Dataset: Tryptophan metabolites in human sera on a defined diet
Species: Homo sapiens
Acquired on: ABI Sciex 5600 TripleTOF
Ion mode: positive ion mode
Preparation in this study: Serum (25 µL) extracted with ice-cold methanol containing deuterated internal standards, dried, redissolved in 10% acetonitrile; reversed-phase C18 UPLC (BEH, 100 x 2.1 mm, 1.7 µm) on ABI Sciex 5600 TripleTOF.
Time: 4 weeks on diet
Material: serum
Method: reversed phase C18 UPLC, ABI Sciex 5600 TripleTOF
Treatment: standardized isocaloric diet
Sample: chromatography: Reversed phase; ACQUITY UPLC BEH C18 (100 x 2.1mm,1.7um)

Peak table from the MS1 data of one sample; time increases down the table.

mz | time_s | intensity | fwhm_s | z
193.164 | 989 | 6.8e3 | 9 | -
334.313 | 989 | 5.7e3 | 9 | 1
183.157 | 989 | 5.3e3 | 9 | -
238.168 | 989 | 4.5e3 | 9 | -
378.309 | 989 | 4.0e3 | 9 | 1
403.403 | 989 | 3.9e3 | 9 | 1
163.128 | 989 | 3.3e3 | 9 | -
181.141 | 989 | 3.3e3 | 9 | -
340.326 | 989 | 2.2e3 | 12 | -
135.129 | 989 | 1.9e3 | 9 | -
180.157 | 989 | 1.8e3 | 9 | -
165.144 | 989 | 1.5e3 | 9 | -
268.294 | 989 | 1.5e3 | 11 | 1
396.300 | 989 | 1.5e3 | 9 | 1
499.389 | 989 | 1.2e3 | 9 | -
54.012 | 994 | 1.8e4 | 9 | -
279.264 | 998 | 4.0e4 | 9 | 1
228.221 | 998 | 5.6e3 | 7 | -
244.218 | 998 | 3.1e3 | 7 | -
250.207 | 998 | 3.1e3 | 11 | -
261.252 | 998 | 3.0e3 | 9 | 1
443.390 | 998 | 2.8e3 | 16 | 1
226.205 | 998 | 2.2e3 | 7 | -
487.422 | 998 | 1.9e3 | 18 | -
266.203 | 998 | 1.9e3 | 7 | -
399.357 | 998 | 1.7e3 | 9 | 1
323.235 | 998 | 1.4e3 | 9 | -
437.342 | 1003 | 4.8e3 | 7 | 1
56.053 | 1003 | 2.2e3 | 23 | -
397.344 | 1003 | 2.0e3 | 9 | -
338.383 | 1005 | 3.1e3 | 18 | 1
328.303 | 1005 | 2.8e3 | 14 | 2
214.203 | 1005 | 1.8e3 | 7 | -
383.377 | 1005 | 1.2e3 | 7 | 1
336.367 | 1007 | 3.2e3 | 14 | 1
256.292 | 1012 | 5.1e5 | 9 | 1
380.324 | 1012 | 1.7e4 | 12 | 1
255.486 | 1012 | 7.3e3 | 7 | -
193.164 | 1012 | 6.0e3 | 12 | -
222.171 | 1012 | 5.2e3 | 12 | -
